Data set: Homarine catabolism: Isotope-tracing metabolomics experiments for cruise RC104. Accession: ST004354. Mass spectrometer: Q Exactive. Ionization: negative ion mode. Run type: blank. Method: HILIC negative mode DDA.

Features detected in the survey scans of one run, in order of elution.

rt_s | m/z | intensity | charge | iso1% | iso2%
508 | 131.0351 | 7.6e4 | - | - | -
508 | 157.0510 | 6.2e4 | - | - | -
508 | 130.0398 | 6.2e4 | - | - | -
508 | 211.2790 | 5.7e4 | - | - | -
508 | 107.0367 | 1.7e4 | - | - | -
508 | 61.0035 | 1.3e4 | - | - | -
510 | 119.0337 | 2.0e4 | - | - | -
511 | 228.9313 | 7.2e4 | - | - | -
511 | 78.9174 | 2.6e4 | - | - | -
511 | 158.9553 | 1.5e4 | - | - | -
513 | 132.8666 | 8.5e4 | - | - | -
513 | 172.9569 | 7.8e4 | - | - | -
513 | 134.8635 | 6.7e4 | - | - | -
513 | 115.0751 | 6.1e4 | - | - | -
513 | 267.8999 | 1.3e4 | - | - | -
514 | 159.8858 | 4.6e4 | - | - | -
514 | 167.9516 | 2.3e4 | - | - | -
514 | 136.8619 | 2.1e4 | - | - | -
514 | 139.9164 | 1.8e4 | - | - | -
514 | 121.0030 | 1.7e4 | - | - | -
515 | 188.9385 | 8.0e4 | - | - | -
515 | 103.9189 | 3.2e4 | - | - | -
515 | 216.0756 | 1.3e4 | - | - | -
515 | 234.9317 | 1.2e4 | - | - | -
517 | 61.1150 | 7.3e4 | - | - | -
517 | 92.9277 | 1.5e4 | - | - | -
517 | 201.9275 | 1.4e4 | - | - | -
518 | 61.0258 | 1.6e4 | - | - | -
518 | 125.8991 | 1.5e4 | - | - | -
518 | 160.9532 | 1.3e4 | - | - | -
519 | 102.0547 | 8.4e4 | - | - | -
519 | 131.0350 | 6.4e4 | - | - | -
519 | 312.9015 | 1.3e4 | - | - | -
519 | 116.8986 | 1.3e4 | - | - | -
520 | 222.9141 | 5.1e4 | 1 | 21 | -
520 | 146.0447 | 2.6e4 | - | - | -
520 | 328.8789 | 1.5e4 | - | - | -
520 | 161.8841 | 1.2e4 | - | - | -
520 | 157.0859 | 1.2e4 | - | - | -
520 | 76.9900 | 1.2e4 | - | - | -
522 | 130.0398 | 5.0e4 | - | - | -
522 | 145.9695 | 2.2e4 | - | - | -
522 | 132.0191 | 1.9e4 | - | - | -
522 | 139.0500 | 1.7e4 | - | - | -
522 | 252.9298 | 1.6e4 | - | - | -
522 | 203.0929 | 1.5e4 | - | - | -
522 | 200.0932 | 1.3e4 | - | - | -
522 | 186.9048 | 1.2e4 | - | - | -
523 | 156.9420 | 8.4e4 | - | - | -
523 | 140.9644 | 5.4e4 | - | - | -
523 | 262.9071 | 2.5e4 | - | - | -
523 | 76.9866 | 2.4e4 | - | - | -
523 | 121.0281 | 2.3e4 | - | - | -
523 | 61.0159 | 2.1e4 | - | - | -
523 | 66.0084 | 1.9e4 | - | - | -
523 | 311.1684 | 1.8e4 | - | - | -
523 | 135.0299 | 1.7e4 | - | - | -
523 | 104.0241 | 1.3e4 | - | - | -
525 | 122.9663 | 9.8e4 | - | - | -
525 | 105.9346 | 3.2e4 | - | - | -
525 | 246.9294 | 2.4e4 | - | - | -
525 | 180.8118 | 1.9e4 | - | - | -
525 | 227.2009 | 1.3e4 | - | - | -
526 | 118.0398 | 9.0e4 | - | - | -
526 | 130.0398 | 8.5e4 | - | - | -
526 | 122.0347 | 8.3e4 | - | - | -
526 | 137.0345 | 7.8e4 | - | - | -
526 | 133.0507 | 7.5e4 | - | - | -
526 | 178.8144 | 7.3e4 | - | - | -
526 | 159.0665 | 7.1e4 | - | - | -
526 | 147.0664 | 6.3e4 | - | - | -
526 | 180.9571 | 4.5e4 | - | - | -
526 | 189.0773 | 4.3e4 | - | - | -
526 | 176.8164 | 4.2e4 | - | - | -
526 | 93.0444 | 4.0e4 | - | - | -
526 | 90.0084 | 3.8e4 | - | - | -
526 | 149.0457 | 3.5e4 | - | - | -
526 | 198.0779 | 3.3e4 | - | - | -
526 | 212.1325 | 3.3e4 | - | - | -
526 | 165.0771 | 2.6e4 | - | - | -
526 | 110.0427 | 2.2e4 | - | - | -
526 | 135.0664 | 2.0e4 | - | - | -
526 | 190.0724 | 1.9e4 | - | - | -
526 | 108.0383 | 1.9e4 | - | - | -
526 | 225.0886 | 1.7e4 | - | - | -
526 | 164.0819 | 1.6e4 | - | - | -
526 | 117.0193 | 1.5e4 | - | - | -
526 | 67.0288 | 1.3e4 | - | - | -
526 | 152.0454 | 1.3e4 | - | - | -
526 | 98.0346 | 1.2e4 | - | - | -
527 | 116.9583 | 2.4e4 | - | - | -
527 | 178.9330 | 1.4e4 | - | - | -
529 | 95.9747 | 5.8e4 | - | - | -
529 | 212.0256 | 1.6e4 | - | - | -
530 | 61.1149 | 9.7e4 | - | - | -
530 | 158.8501 | 3.0e4 | - | - | -
531 | 141.0002 | 7.9e4 | - | - | -
531 | 160.8482 | 2.9e4 | - | - | -
531 | 150.0410 | 2.5e4 | - | - | -
533 | 212.1307 | 4.0e4 | - | - | -
533 | 61.0155 | 3.3e4 | - | - | -
533 | 94.0285 | 1.4e4 | - | - | -
534 | 226.8728 | 3.1e4 | - | - | -
534 | 123.6599 | 1.2e4 | - | - | -
535 | 252.8837 | 5.9e4 | - | - | -
535 | 120.9080 | 4.5e4 | - | - | -
535 | 224.8748 | 2.4e4 | - | - | -
536 | 302.6824 | 9.6e4 | - | - | -
536 | 131.0350 | 9.2e4 | - | - | -
536 | 130.0398 | 7.1e4 | - | - | -
536 | 159.0665 | 4.3e4 | - | - | -
536 | 212.0172 | 3.8e4 | - | - | -
536 | 61.9839 | 1.6e4 | - | - | -
536 | 152.8858 | 1.4e4 | - | - | -
538 | 212.0544 | 9.2e4 | - | - | -
538 | 254.8817 | 5.3e4 | - | - | -
538 | 118.9101 | 4.6e4 | - | - | -
538 | 222.8168 | 3.3e4 | - | - | -
538 | 162.9001 | 2.8e4 | - | - | -
538 | 164.8981 | 2.4e4 | - | - | -
538 | 61.0021 | 2.1e4 | - | - | -
538 | 224.8147 | 1.6e4 | - | - | -
538 | 109.0758 | 1.6e4 | - | - | -
539 | 307.6771 | 5.7e4 | - | - | -
539 | 80.9288 | 1.9e4 | - | - | -
539 | 112.9843 | 1.8e4 | - | - | -
539 | 165.0182 | 1.4e4 | - | - | -
539 | 62.9928 | 1.3e4 | - | - | -
540 | 211.2790 | 5.1e4 | - | - | -
540 | 275.7596 | 3.9e4 | - | - | -
540 | 284.7328 | 3.1e4 | - | - | -
540 | 243.7650 | 2.9e4 | - | - | -
540 | 154.8838 | 2.2e4 | - | - | -
540 | 157.0108 | 1.9e4 | - | - | -
541 | 80.9107 | 5.6e4 | - | - | -
541 | 417.2278 | 4.0e4 | - | - | -
541 | 61.0255 | 2.8e4 | - | - | -
541 | 356.8579 | 1.7e4 | - | - | -
543 | 247.8055 | 4.5e4 | - | - | -
543 | 300.6844 | 4.1e4 | - | - | -
543 | 468.8634 | 4.0e4 | - | - | -
543 | 212.1226 | 1.9e4 | - | - | -
543 | 184.8822 | 1.4e4 | - | - | -
544 | 208.1097 | 9.5e4 | - | - | -
544 | 262.7383 | 7.7e4 | - | - | -
544 | 243.8096 | 4.0e4 | - | - | -
544 | 461.8626 | 2.7e4 | - | - | -
544 | 278.7158 | 2.6e4 | - | - | -
544 | 144.9203 | 2.6e4 | - | - | -
544 | 297.6866 | 2.3e4 | - | - | -
544 | 210.9493 | 2.0e4 | - | - | -
544 | 61.0033 | 2.0e4 | - | - | -
544 | 61.0100 | 1.8e4 | - | - | -
544 | 160.9532 | 1.6e4 | - | - | -
545 | 459.8644 | 6.6e4 | - | - | -
545 | 379.6003 | 4.5e4 | - | - | -
545 | 266.7341 | 4.3e4 | - | - | -
545 | 453.8706 | 3.0e4 | - | - | -
545 | 202.8198 | 1.2e4 | - | - | -
546 | 470.8614 | 5.3e4 | - | - | -
546 | 472.8594 | 4.2e4 | - | - | -
546 | 292.0044 | 2.6e4 | - | - | -
546 | 121.0282 | 2.6e4 | - | - | -
546 | 432.7925 | 1.7e4 | - | - | -
548 | 457.8663 | 9.8e4 | - | - | -
548 | 455.8685 | 8.3e4 | - | - | -
548 | 264.7362 | 7.8e4 | - | - | -
548 | 207.8981 | 4.9e4 | - | - | -
548 | 371.6085 | 4.9e4 | - | - | -
548 | 330.8844 | 4.6e4 | - | - | -
548 | 74.0234 | 3.3e4 | - | - | -
548 | 332.8826 | 2.9e4 | - | - | -
548 | 434.7902 | 2.5e4 | - | - | -
548 | 260.7403 | 2.5e4 | - | - | -
548 | 215.0820 | 2.2e4 | - | - | -
548 | 436.7884 | 2.0e4 | - | - | -
548 | 211.9460 | 1.8e4 | - | - | -
548 | 290.0065 | 1.6e4 | - | - | -
548 | 181.8414 | 1.3e4 | - | - | -
549 | 178.8432 | 9.7e4 | - | - | -
549 | 80.9201 | 6.3e4 | - | - | -
549 | 158.8440 | 6.0e4 | - | - | -
549 | 61.0360 | 5.0e4 | - | - | -
549 | 78.9220 | 4.7e4 | - | - | -
549 | 286.7307 | 3.2e4 | - | - | -
549 | 198.7982 | 2.6e4 | - | - | -
549 | 597.8433 | 2.6e4 | - | - | -
549 | 80.9020 | 2.5e4 | - | - | -
549 | 343.8796 | 2.4e4 | - | - | -
549 | 78.9046 | 1.9e4 | - | - | -
549 | 235.9297 | 1.7e4 | - | - | -
550 | 387.6702 | 6.5e4 | - | - | -
550 | 203.9021 | 4.7e4 | - | - | -
550 | 233.9315 | 3.9e4 | - | - | -
550 | 116.0704 | 3.8e4 | - | - | -
550 | 200.8221 | 2.4e4 | - | - | -
550 | 62.9992 | 1.9e4 | - | - | -
550 | 110.0428 | 1.7e4 | - | - | -
550 | 356.8576 | 1.6e4 | - | - | -
552 | 345.8776 | 2.9e4 | - | - | -
